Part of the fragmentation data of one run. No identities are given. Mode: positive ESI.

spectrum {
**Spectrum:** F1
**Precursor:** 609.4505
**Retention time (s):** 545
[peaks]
289.2128 [0.354]
291.2283 [0.717]
321.2388 [0.243]
329.1725 [1.000]
331.2195 [0.302]
353.2068 [0.538]
545.4520 [0.327]
606.4815 [0.283]
607.4489 [0.503]
609.4509 [0.850]
}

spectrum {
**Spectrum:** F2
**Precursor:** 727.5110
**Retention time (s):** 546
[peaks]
355.2274 [0.029]
399.2470 [0.037]
443.2218 [0.036]
443.2545 [0.045]
445.2574 [0.030]
447.2701 [0.034]
724.4863 [0.062]
725.4269 [0.029]
725.4868 [0.150]
727.5154 [1.000]
}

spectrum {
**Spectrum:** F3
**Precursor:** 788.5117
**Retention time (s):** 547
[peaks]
148.0062 [0.665]
395.2498 [0.397]
405.3100 [0.424]
484.2458 [0.495]
502.2563 [0.577]
520.2736 [0.266]
645.4808 [0.233]
663.4944 [1.000]
664.4947 [0.412]
788.5026 [0.443]
}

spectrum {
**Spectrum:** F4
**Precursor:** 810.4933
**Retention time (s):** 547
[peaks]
148.0058 [0.152]
486.2634 [0.087]
487.2696 [0.066]
542.1541 [0.053]
542.2533 [0.875]
543.1858 [0.065]
543.2487 [0.225]
544.2475 [0.069]
681.4869 [0.038]
810.4875 [1.000]
}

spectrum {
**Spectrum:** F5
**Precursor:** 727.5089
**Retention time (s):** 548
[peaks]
441.2533 [0.052]
443.2317 [0.037]
443.2686 [0.087]
445.2576 [0.065]
449.2820 [0.045]
724.4651 [0.070]
724.5269 [0.070]
725.4561 [0.172]
725.5211 [0.178]
727.5119 [1.000]
}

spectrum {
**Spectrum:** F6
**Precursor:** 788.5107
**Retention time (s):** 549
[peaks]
148.0046 [0.691]
395.2549 [0.437]
484.2424 [0.761]
485.2531 [0.260]
502.2566 [0.589]
520.2739 [0.227]
645.4770 [0.244]
663.4966 [1.000]
664.4948 [0.421]
788.5081 [0.500]
}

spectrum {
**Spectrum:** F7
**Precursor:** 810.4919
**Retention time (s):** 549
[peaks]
148.0062 [0.109]
486.2643 [0.166]
487.2691 [0.068]
488.2542 [0.047]
542.2488 [0.726]
543.2516 [0.239]
544.2462 [0.072]
807.5266 [0.050]
807.5735 [0.051]
810.4958 [1.000]
}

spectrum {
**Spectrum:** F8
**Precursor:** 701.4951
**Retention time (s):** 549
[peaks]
349.2412 [0.053]
371.2145 [0.325]
372.2180 [0.087]
415.2351 [0.086]
417.2486 [0.057]
443.2691 [0.072]
635.4554 [0.073]
698.4950 [0.140]
699.4929 [0.327]
701.4936 [1.000]
}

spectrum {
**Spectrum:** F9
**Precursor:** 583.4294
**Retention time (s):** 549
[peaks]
291.1944 [0.223]
303.1902 [0.555]
305.2037 [0.181]
319.2219 [0.239]
327.1907 [1.000]
328.1897 [0.150]
329.2011 [0.238]
331.2169 [0.301]
333.2324 [0.166]
583.4287 [0.558]
}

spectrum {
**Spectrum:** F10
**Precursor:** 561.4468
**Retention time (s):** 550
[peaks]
293.2099 [0.205]
303.1929 [0.312]
304.1937 [0.149]
305.2041 [1.000]
306.2129 [0.223]
331.2274 [0.145]
332.2327 [0.143]
333.2414 [0.336]
559.3961 [0.371]
561.4487 [0.953]
}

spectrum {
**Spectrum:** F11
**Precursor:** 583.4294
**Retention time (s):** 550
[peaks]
303.1929 [0.448]
305.2053 [0.267]
319.2151 [0.170]
327.1935 [1.000]
328.1921 [0.266]
329.2071 [0.290]
331.2193 [0.488]
333.2408 [0.150]
353.2127 [0.182]
583.4346 [0.517]
}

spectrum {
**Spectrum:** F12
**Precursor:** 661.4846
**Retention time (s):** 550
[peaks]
315.2302 [0.178]
331.2244 [0.158]
377.2081 [0.171]
377.2687 [0.169]
379.2202 [0.294]
569.4532 [0.218]
658.4763 [0.230]
658.5072 [0.277]
659.5013 [1.000]
661.4863 [0.467]
}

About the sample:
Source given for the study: animalia
Acquired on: maXis
Preparation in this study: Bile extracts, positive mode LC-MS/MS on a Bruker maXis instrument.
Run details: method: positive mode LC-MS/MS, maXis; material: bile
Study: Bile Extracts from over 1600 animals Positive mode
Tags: Bile Acids, Animals, Bile Salts
